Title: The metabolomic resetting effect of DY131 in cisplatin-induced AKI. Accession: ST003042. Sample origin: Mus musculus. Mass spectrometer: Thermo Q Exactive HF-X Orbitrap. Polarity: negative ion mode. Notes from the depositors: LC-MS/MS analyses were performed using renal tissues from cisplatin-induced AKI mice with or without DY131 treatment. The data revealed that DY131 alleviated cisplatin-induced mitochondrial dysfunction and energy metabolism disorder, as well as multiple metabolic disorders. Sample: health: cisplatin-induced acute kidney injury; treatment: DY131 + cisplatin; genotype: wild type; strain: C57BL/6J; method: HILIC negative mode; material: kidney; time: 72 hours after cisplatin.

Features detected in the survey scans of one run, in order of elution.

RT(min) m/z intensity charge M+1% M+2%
1.42 272.060 1.9e5 - - -
1.42 278.106 7.3e4 - - -
1.43 125.928 1.2e5 - - -
1.43 874.595 1.1e5 - - -
1.43 889.579 8.5e4 - - -
1.43 209.030 5.6e4 - - -
1.45 110.043 6.8e4 - - -
1.45 825.582 5.1e4 - - -
1.46 166.050 2.7e5 - - -
1.46 892.608 1.7e5 - - -
1.46 891.593 7.9e4 - - -
1.48 845.609 1.2e5 - - -
1.48 409.081 1.1e5 - - -
1.48 978.571 3.3e4 - - -
1.49 258.044 1.5e5 - - -
1.49 97.040 9.2e4 - - -
1.51 179.055 1.1e5 - - -
1.52 207.050 9.8e4 - - -
1.52 212.002 9.4e4 - - -
1.52 802.595 4.6e4 - - -
1.52 326.187 3.5e4 - - -
1.52 450.093 3.1e4 - - -
1.52 224.911 2.8e4 - - -
1.54 308.099 2.6e5 - - -
1.54 296.081 2.2e5 - - -
1.54 869.609 1.5e5 - - -
1.54 893.611 1.1e5 - - -
1.54 357.106 5.2e4 - - -
1.55 451.090 1.2e5 - - -
1.55 232.046 2.6e4 - - -
1.57 114.026 8.9e4 - - -
1.58 215.014 4.2e4 - - -
1.58 168.040 4.0e4 - - -
1.60 178.050 2.3e5 - - -
1.60 213.016 1.1e5 - - -
1.60 121.991 1.1e5 - - -
1.60 211.047 6.8e4 - - -
1.60 222.043 6.2e4 - - -
1.60 107.035 6.2e4 - - -
1.60 415.099 5.5e4 - - -
1.60 183.102 4.7e4 - - -
1.61 136.942 1.6e5 - - -
1.61 94.029 7.7e4 - - -
1.61 152.985 7.4e4 - - -
1.61 384.254 6.1e4 - - -
1.61 90.026 5.1e4 - - -
1.61 221.154 3.8e4 - - -
1.63 253.217 1.9e5 - - -
1.63 83.013 1.4e5 - - -
1.63 227.201 9.8e4 - - -
1.63 162.019 9.5e4 - - -
1.63 700.527 8.0e4 - - -
1.63 399.311 6.7e4 - - -
1.63 208.008 6.6e4 - - -
1.63 329.176 5.3e4 - - -
1.63 185.117 4.2e4 - - -
1.64 736.493 2.0e5 - - -
1.64 325.183 2.0e5 - - -
1.64 313.238 8.8e4 - - -
1.64 894.619 5.7e4 - - -
1.64 209.045 4.5e4 - - -
1.66 373.295 2.6e5 1 26 -
1.66 237.061 2.3e5 - - -
1.66 531.271 1.5e5 - - -
1.66 351.056 1.3e5 - - -
1.66 154.036 1.3e5 - - -
1.66 144.029 1.3e5 - - -
1.66 219.014 9.7e4 - - -
1.66 698.512 9.6e4 - - -
1.66 347.025 7.6e4 - - -
1.66 105.018 7.5e4 - - -
1.66 874.594 7.1e4 - - -
1.66 310.174 5.6e4 - - -
1.66 312.171 5.5e4 - - -
1.66 150.055 5.0e4 - - -
1.66 228.990 4.0e4 - - -
1.67 191.019 2.4e5 - - -
1.67 297.152 1.5e5 - - -
1.67 164.020 1.0e5 - - -
1.67 293.175 1.0e5 - - -
1.67 126.030 9.1e4 - - -
1.67 199.169 8.4e4 - - -
1.67 339.199 6.3e4 - - -
1.67 165.055 5.6e4 - - -
1.67 78.918 5.3e4 - - -
1.67 160.024 5.0e4 - - -
1.67 186.076 4.2e4 - - -
1.69 187.133 1.6e5 - - -
1.69 409.272 1.3e5 - - -
1.69 251.016 1.2e5 - - -
1.69 301.217 1.0e5 - - -
1.69 135.044 8.6e4 - - -
1.69 217.065 8.0e4 - - -
1.69 214.017 7.1e4 - - -
1.69 169.086 6.2e4 - - -
1.69 236.105 5.5e4 - - -
1.72 281.051 6.8e4 - - -
1.73 309.046 6.1e4 - - -
1.73 296.062 3.6e4 - - -
1.75 109.941 6.0e4 - - -
1.75 294.046 5.5e4 - - -
1.75 209.117 5.0e4 - - -
1.75 908.564 4.6e4 - - -
1.76 239.077 5.2e4 - - -
1.78 84.008 5.7e4 - - -
1.78 173.117 4.7e4 - - -
1.79 92.024 4.6e4 - - -
1.81 224.059 5.8e4 - - -
1.82 484.119 3.8e4 - - -
1.82 249.152 3.7e4 - - -
1.82 170.008 3.2e4 - - -
1.82 307.024 2.5e4 - - -
1.84 313.086 6.2e4 - - -
1.84 329.030 5.6e4 - - -
1.85 331.077 9.8e4 - - -
1.87 510.292 1.1e5 - - -
1.87 263.043 5.2e4 - - -
1.87 233.154 3.4e4 - - -
1.88 279.101 2.2e5 - - -
1.88 170.996 7.7e4 - - -
1.88 290.063 4.0e4 - - -
1.88 228.990 3.3e4 - - -
1.88 328.236 2.8e4 - - -
1.90 184.060 1.2e5 - - -
1.90 223.027 2.2e4 - - -
1.91 183.004 3.5e4 - - -
1.93 121.991 7.4e4 - - -
1.93 177.979 6.4e4 - - -
1.93 436.077 4.7e4 - - -
1.94 112.050 2.0e5 - - -
1.94 133.049 1.3e5 - - -
1.94 187.036 8.4e4 - - -
1.94 158.910 2.5e4 - - -
1.96 437.074 1.5e5 - - -
1.96 870.615 5.8e4 - - -
1.96 181.958 2.4e4 - - -
1.99 149.985 4.0e4 - - -
2.01 225.149 7.7e4 - - -
2.01 827.599 7.0e4 1 59 -
2.01 142.050 5.9e4 - - -
2.01 282.251 5.3e4 - - -
2.01 825.583 3.8e4 - - -
2.01 186.076 2.7e4 - - -
2.01 219.175 2.4e4 - - -
2.02 978.571 2.8e4 - - -
2.02 194.081 2.2e4 - - -
2.04 157.122 1.6e5 - - -
2.04 467.085 6.6e4 - - -
2.04 423.095 4.9e4 - - -
2.04 284.267 3.2e4 - - -
2.05 165.055 1.1e5 - - -
2.05 195.087 6.9e4 - - -
2.05 172.024 3.9e4 - - -
2.07 122.023 6.3e4 - - -
2.07 895.623 3.0e4 - - -
2.10 207.024 1.2e5 - - -
2.10 327.180 5.3e4 - - -
2.10 725.530 5.2e4 - - -
2.10 78.918 3.1e4 - - -
2.11 213.112 6.0e4 - - -
2.11 91.029 3.8e4 - - -
2.13 726.542 4.7e4 - - -
2.13 93.008 3.8e4 - - -
2.13 233.154 3.1e4 - - -
2.13 328.235 2.8e4 - - -
2.14 206.154 5.9e4 - - -
2.14 803.600 5.0e4 - - -
2.14 81.952 3.0e4 - - -
2.14 221.154 2.4e4 - - -
2.16 193.008 4.0e4 - - -
2.17 230.121 9.2e4 - - -
2.17 72.008 2.5e4 - - -
2.19 178.050 6.4e4 - - -
2.19 250.144 5.0e4 - - -
2.20 215.041 9.9e4 - - -
2.22 112.014 2.3e5 - - -
2.22 93.972 1.8e5 - - -
2.22 204.069 1.7e5 - - -
2.22 192.052 6.2e4 - - -
2.23 172.035 1.8e5 - - -
2.23 80.964 1.1e5 - - -
2.23 736.493 9.2e4 - - -
2.23 482.120 6.6e4 - - -
2.23 249.062 4.9e4 - - -
2.25 768.544 1.6e5 - - -
2.25 238.075 1.2e5 - - -
2.25 820.600 9.5e4 - - -
2.25 173.117 8.0e4 - - -
2.25 485.111 7.9e4 - - -
2.25 109.941 6.2e4 - - -
2.25 118.013 6.0e4 - - -
2.25 250.056 5.9e4 - - -
2.25 156.004 5.7e4 - - -
2.25 210.149 5.0e4 - - -
2.25 698.512 4.9e4 - - -
2.25 199.169 4.3e4 - - -
2.25 127.014 4.0e4 - - -
2.26 137.035 1.8e5 - - -
2.26 125.034 1.1e5 - - -
2.28 484.120 5.0e4 - - -
